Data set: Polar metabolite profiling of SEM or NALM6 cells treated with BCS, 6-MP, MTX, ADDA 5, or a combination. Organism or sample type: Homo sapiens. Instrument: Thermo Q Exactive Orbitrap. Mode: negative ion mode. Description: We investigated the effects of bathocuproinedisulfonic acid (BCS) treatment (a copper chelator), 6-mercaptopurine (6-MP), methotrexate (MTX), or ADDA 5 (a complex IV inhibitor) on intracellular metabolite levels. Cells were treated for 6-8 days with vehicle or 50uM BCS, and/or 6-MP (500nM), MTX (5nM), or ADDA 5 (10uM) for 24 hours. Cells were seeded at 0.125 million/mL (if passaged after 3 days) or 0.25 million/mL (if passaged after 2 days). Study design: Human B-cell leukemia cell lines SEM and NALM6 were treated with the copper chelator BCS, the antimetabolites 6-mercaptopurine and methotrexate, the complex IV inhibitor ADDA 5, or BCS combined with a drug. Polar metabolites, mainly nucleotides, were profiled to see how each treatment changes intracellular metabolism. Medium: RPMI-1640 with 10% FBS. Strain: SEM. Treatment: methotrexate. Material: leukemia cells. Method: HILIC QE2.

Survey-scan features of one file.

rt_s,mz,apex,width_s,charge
274,236.969,8.2e5,3,-
274,122.026,8.0e5,6,-
274,230.081,6.9e5,7,-
275,625.951,1.1e6,4,-
275,641.946,9.0e5,4,-
277,205.983,1.1e6,7,-
278,257.950,2.8e6,10,-
278,173.008,2.5e6,23,-
278,258.998,2.4e6,4,-
278,154.996,2.0e6,14,-
278,176.019,1.5e6,6,-
278,263.991,6.5e5,7,-
280,309.993,1.3e6,4,-
281,321.985,2.6e6,6,-
281,382.947,1.0e6,3,-
282,395.016,1.6e6,9,-
282,306.962,1.0e6,6,-
282,275.012,8.1e5,15,-
282,395.757,7.8e5,7,-
282,302.015,7.4e5,6,-
282,288.974,5.7e5,7,-
282,410.960,4.6e5,7,-
283,178.993,2.7e6,9,-
283,129.021,2.3e6,10,-
283,186.958,2.2e6,7,-
283,641.945,1.8e6,7,-
283,625.951,1.4e6,6,-
283,230.976,1.2e6,4,-
283,246.969,1.2e6,7,-
284,258.972,1.7e6,6,-
284,261.219,9.9e5,7,-
284,381.981,6.4e5,10,-
284,258.185,4.6e5,10,-
284,154.997,2.2e6,12,-
284,123.010,1.5e6,7,-
284,310.986,8.7e5,13,-
284,263.972,7.8e5,7,-
284,227.011,7.0e5,9,-
286,182.010,2.3e6,17,-
286,108.005,1.5e6,6,-
286,258.012,1.3e6,6,-
286,277.944,1.3e6,6,-
286,259.873,9.1e5,7,-
287,257.955,2.6e6,4,-
287,233.978,1.6e6,6,-
287,260.969,2.7e6,6,-
287,200.984,2.4e6,7,-
287,395.007,2.3e6,17,-
287,164.019,2.0e6,10,-
287,229.999,2.0e6,10,-
287,259.963,1.8e6,4,-
287,151.995,1.6e6,7,-
287,310.978,1.5e6,3,-
287,201.998,1.3e6,6,-
287,257.943,1.1e6,8,-
287,272.002,1.0e6,3,-
289,82.996,2.5e6,16,-
290,228.997,2.8e6,11,-
290,217.983,1.4e6,6,-
290,141.986,1.2e6,6,-
291,475.002,1.9e6,14,-
291,147.016,1.6e6,16,-
291,259.869,1.1e6,9,-
291,146.008,9.4e5,9,-
293,258.999,2.1e6,3,-
293,185.966,1.1e6,6,-
294,215.988,2.1e6,9,-
294,80.965,1.5e6,6,-
294,258.027,1.2e6,13,-
294,310.986,7.0e5,4,-
296,207.983,2.6e6,49,-
296,164.019,2.6e6,7,-
296,87.996,2.4e6,9,-
296,244.008,1.6e6,23,-
296,262.983,1.6e6,3,-
296,201.997,1.1e6,6,-
296,230.079,9.4e5,7,-
296,246.969,9.3e5,5,-
296,257.933,9.1e5,8,-
297,108.005,2.1e6,19,-
297,139.030,2.0e6,22,-
299,235.978,2.9e6,21,-
299,307.128,2.5e6,10,-
299,229.975,2.2e6,3,-
299,247.977,1.9e6,5,-
299,202.014,1.8e6,12,-
299,178.988,1.6e6,22,-
299,140.052,1.5e6,7,-
299,208.974,1.4e6,6,-
299,154.049,1.3e6,29,-
299,242.005,1.3e6,6,-
299,227.012,9.8e5,9,-
300,394.915,2.2e6,4,-
300,277.996,2.7e6,7,-
303,259.873,1.0e6,13,-
303,261.220,9.4e5,14,-
303,306.843,2.4e6,6,-
303,173.008,2.3e6,10,-
303,228.009,1.9e6,29,-
303,275.013,1.8e6,4,-
303,229.999,1.7e6,5,-
303,305.978,1.4e6,5,-
305,155.977,1.7e6,6,-
305,307.009,1.6e6,9,-
305,78.906,1.6e6,7,-
305,129.021,1.5e6,7,-
305,201.997,1.3e6,6,-
305,126.987,1.1e6,9,-
305,263.972,1.1e6,6,-
305,229.895,1.1e6,8,-
306,259.966,2.2e6,20,-
306,335.017,1.9e6,9,-
307,261.990,1.6e6,6,-
307,259.096,1.1e6,10,-
309,225.997,2.9e6,4,-
309,230.996,1.7e6,5,-
309,164.019,1.7e6,12,-
309,258.020,1.3e6,13,-
310,335.017,2.3e6,3,-
310,257.951,1.6e6,5,-
312,257.934,1.1e6,12,-
313,242.005,1.5e6,5,-
313,230.078,1.0e6,7,-
313,140.052,9.3e5,6,-
314,394.923,2.2e6,9,-
315,306.843,2.6e6,13,-
315,189.980,2.5e6,13,-
315,176.985,2.4e6,29,-
315,286.971,1.4e6,7,-
315,82.996,1.4e6,6,-
315,141.986,1.2e6,6,-
316,168.047,2.6e6,58,-
316,229.999,2.2e6,13,-
316,307.130,2.0e6,12,-
316,241.974,1.9e6,22,-
316,76.748,1.8e6,17,-
316,151.995,1.8e6,10,-
316,310.977,1.8e6,9,-
316,78.906,1.6e6,7,-
316,244.007,1.6e6,4,-
316,147.016,1.6e6,10,-
316,310.986,1.3e6,10,-
316,153.947,1.2e6,6,-
316,289.983,1.2e6,9,-
316,146.008,9.5e5,9,-
318,154.997,2.5e6,9,-
318,246.985,2.2e6,16,-
319,395.167,2.9e6,12,-
319,217.983,1.5e6,16,-
319,258.024,1.3e6,7,-
319,309.993,1.1e6,12,-
320,274.000,2.7e6,4,-
322,261.220,9.8e5,27,-
322,229.016,2.7e6,6,-
322,87.996,1.8e6,6,-
323,246.969,1.1e6,5,-
323,184.024,2.5e6,39,-
323,154.997,2.2e6,7,-
323,200.984,1.9e6,19,-
323,286.971,1.3e6,4,-
325,258.029,1.2e6,8,-
326,263.972,1.1e6,6,-
327,259.966,1.7e6,7,-
328,139.031,2.1e6,16,-
328,230.996,1.9e6,13,-
328,78.906,1.5e6,10,-
328,260.091,8.9e5,14,-
329,274.000,2.7e6,4,-
329,189.980,2.3e6,9,-
329,154.997,2.2e6,10,-
329,258.021,1.8e6,12,-
329,82.996,1.8e6,6,-
329,108.004,1.7e6,23,-
329,230.976,1.4e6,6,-
329,260.096,1.3e6,3,-
331,259.096,1.4e6,12,-
331,395.029,1.4e6,7,-
333,139.987,2.4e6,20,-
333,230.995,2.0e6,6,-
333,275.012,1.9e6,3,-
333,138.944,1.8e6,19,-
333,153.990,1.7e6,17,-
333,309.993,1.6e6,4,-
333,258.024,1.3e6,3,-
335,198.015,1.3e6,10,-
336,164.019,2.7e6,9,-
336,243.985,2.2e6,14,-
336,155.977,1.8e6,7,-
336,244.007,1.0e6,12,-
339,258.185,4.2e5,6,-
339,176.985,2.0e6,7,-
339,233.977,1.7e6,7,-
339,259.966,1.2e6,6,-
340,335.016,1.8e6,14,-
340,394.924,1.8e6,6,-
341,225.998,2.9e6,6,-
341,214.996,2.8e6,9,-
341,258.998,2.7e6,7,-
341,147.016,2.6e6,6,-
341,246.985,2.2e6,6,-
341,241.974,1.9e6,4,-
341,189.980,1.8e6,7,-
341,201.998,1.6e6,10,-
341,173.027,1.5e6,6,-
341,229.975,1.5e6,4,-
341,259.963,1.4e6,4,-
341,139.031,1.3e6,12,-
342,277.996,2.6e6,6,-
342,212.018,2.6e6,19,-
345,153.948,1.6e6,9,-
345,140.993,1.6e6,9,-
345,352.981,1.3e6,8,-
345,138.970,1.3e6,12,-
345,262.982,1.2e6,12,-
346,177.980,2.5e6,12,-
346,168.047,1.7e6,6,-
346,242.005,1.1e6,2,-
346,241.974,9.8e5,5,-
346,230.078,5.0e5,9,-
348,258.969,1.8e6,6,-
348,258.025,9.9e5,6,-
348,306.956,5.6e5,6,-
348,213.983,1.4e6,10,-
348,230.009,4.6e5,3,-
349,395.939,2.1e6,6,-
349,289.983,5.9e5,6,-
349,413.084,2.1e6,6,-
349,129.021,1.2e6,6,-
349,261.990,9.6e5,5,-
350,364.992,2.4e6,6,-
350,277.996,1.8e6,4,-
350,257.934,7.3e5,6,-
350,333.042,3.9e5,4,-
351,321.985,2.3e6,3,-
351,345.001,7.8e5,6,-
354,198.003,2.0e6,6,-
354,173.008,1.7e6,4,-
354,228.009,1.5e6,10,-
354,258.025,1.2e6,3,-
354,148.995,1.0e6,7,-
354,151.995,9.6e5,9,-
354,227.012,8.9e5,6,-
354,291.974,7.6e5,7,-
354,229.894,7.5e5,6,-
354,139.030,7.0e5,7,-
354,230.975,5.5e5,9,-
355,182.010,2.2e6,20,-
355,140.992,3.5e5,6,-
356,274.000,2.4e6,7,-
356,394.764,2.3e6,3,-
356,257.876,2.0e6,3,-
356,245.972,1.9e6,8,-
356,492.932,1.1e6,4,-
356,339.083,1.0e6,7,-
356,257.955,1.0e6,4,-
356,307.128,9.2e5,4,-
356,365.994,7.7e5,9,-
356,475.002,6.2e5,12,-
356,258.012,5.6e5,4,-
356,410.960,4.7e5,9,-
356,310.985,4.2e5,7,-
356,242.005,3.0e5,4,-
356,302.014,2.4e5,7,-
357,272.002,2.3e6,6,-
357,333.042,8.9e5,4,-
357,321.001,4.7e5,15,-
358,394.751,9.8e5,6,-
358,202.988,8.0e5,6,-
358,261.974,7.6e5,4,-
358,206.991,7.0e5,6,-
358,259.094,4.6e5,6,-
358,258.015,4.6e5,5,-
358,306.839,4.5e5,7,-
358,306.020,2.6e5,9,-
358,241.021,2.1e5,6,-
360,123.016,1.6e6,6,-
361,167.006,2.4e6,19,-
361,153.993,1.8e6,7,-
361,212.076,5.5e5,9,-
361,168.014,4.6e5,18,-
362,394.987,1.6e6,6,-
362,80.965,2.7e6,7,-
362,89.024,2.1e6,6,-
362,94.981,1.8e6,6,-
362,213.983,1.2e6,9,-
362,174.985,8.8e5,6,-
362,91.030,8.1e5,10,-
362,136.042,8.0e5,16,-
362,154.016,7.9e5,18,-
362,101.025,7.8e5,4,-
362,183.000,7.4e5,7,-
362,165.998,7.2e5,15,-
362,128.037,6.9e5,9,-
362,94.996,6.2e5,7,-
362,108.005,5.6e5,7,-
362,105.020,4.5e5,6,-
362,82.996,3.2e5,6,-
362,121.031,3.0e5,6,-
362,242.177,2.8e5,3,-
364,99.009,2.1e6,6,-
364,233.031,1.6e6,3,-
364,137.106,1.4e6,12,-
364,145.016,1.1e6,6,-
364,135.031,8.6e5,7,-
364,87.009,8.6e5,6,-
364,175.026,7.8e5,16,-
364,83.014,7.5e5,6,-
364,381.990,4.7e5,4,-
364,81.046,4.5e5,6,-
364,110.026,4.3e5,9,-
364,130.024,3.6e5,6,-
364,382.983,3.3e5,4,-
365,394.753,2.8e6,2,-
365,277.995,2.7e6,3,-
365,594.979,2.7e6,4,-
365,367.007,2.6e6,3,1
365,335.017,2.6e6,10,1
365,154.964,2.0e6,9,-
365,277.944,1.9e6,3,-
365,426.938,1.8e6,5,-
365,351.012,1.7e6,6,-
365,398.956,1.7e6,3,-
365,243.990,1.4e6,3,-
365,301.011,1.3e6,3,-
365,436.045,1.3e6,3,-
365,153.993,1.2e6,6,-
365,382.967,9.2e5,4,-
365,153.947,8.4e5,4,-
365,366.987,6.3e5,6,-
365,310.977,6.3e5,3,-
365,245.031,6.1e5,3,-
365,245.039,4.9e5,17,-
365,123.058,4.8e5,15,-
365,288.974,3.3e5,3,-
365,596.977,2.8e5,1,-
365,281.078,2.2e5,3,-
365,225.053,2.1e5,3,-
366,380.986,2.5e6,8,-
366,379.978,1.8e6,4,-
366,390.038,1.7e6,3,-
366,625.951,9.2e5,4,1
366,416.947,4.3e5,4,-
367,230.010,5.8e5,8,-
367,214.988,3.6e5,7,-
367,121.042,2.3e5,7,-
368,123.016,1.6e6,6,-
368,134.008,7.6e5,6,-
368,246.005,4.9e5,5,-
368,137.037,4.6e5,7,-
368,206.991,4.2e5,9,-
368,305.979,3.4e5,6,-
368,148.053,3.4e5,7,-
368,92.025,3.0e5,7,-
368,353.008,2.6e5,8,-
368,241.975,2.5e5,5,-
370,134.037,4.6e5,7,-
370,118.043,3.3e5,7,-
370,152.037,3.2e5,6,-
370,201.022,3.1e5,7,-
370,199.992,3.1e5,10,-
370,125.004,2.4e5,6,-
371,245.972,1.5e6,8,-
371,255.234,5.4e5,3,-
371,394.765,5.4e5,7,-
371,307.000,5.3e5,6,-
371,492.932,4.7e5,9,-
371,257.955,3.2e5,3,-
371,257.876,3.2e5,3,-
371,145.016,2.3e6,4,-
371,190.037,2.3e6,4,-
371,272.002,1.6e6,7,1
371,226.997,1.5e6,4,-
371,153.993,1.4e6,6,-
371,277.996,1.2e6,4,-
371,321.985,1.2e6,4,-
371,87.009,1.0e6,4,-
371,101.025,9.9e5,4,-
371,383.047,9.8e5,4,-
371,347.026,9.3e5,4,-
371,132.058,8.6e5,6,-
371,398.956,7.9e5,4,-
371,587.996,7.8e5,4,-
371,128.037,7.3e5,13,-
371,152.986,7.1e5,6,-
371,120.058,6.7e5,9,-
371,776.963,4.8e5,6,-
371,258.004,4.8e5,4,-
371,229.084,4.7e5,10,-
371,131.038,4.3e5,6,-
371,229.977,4.1e5,6,-
371,316.040,4.0e5,4,-
371,121.053,4.0e5,7,-
371,178.993,4.0e5,9,-
371,171.069,3.8e5,6,-
371,170.011,3.7e5,4,-
371,145.053,3.7e5,7,-
371,144.032,3.2e5,4,-
371,200.998,3.2e5,4,-
371,378.970,3.2e5,6,-
371,144.058,3.1e5,4,-
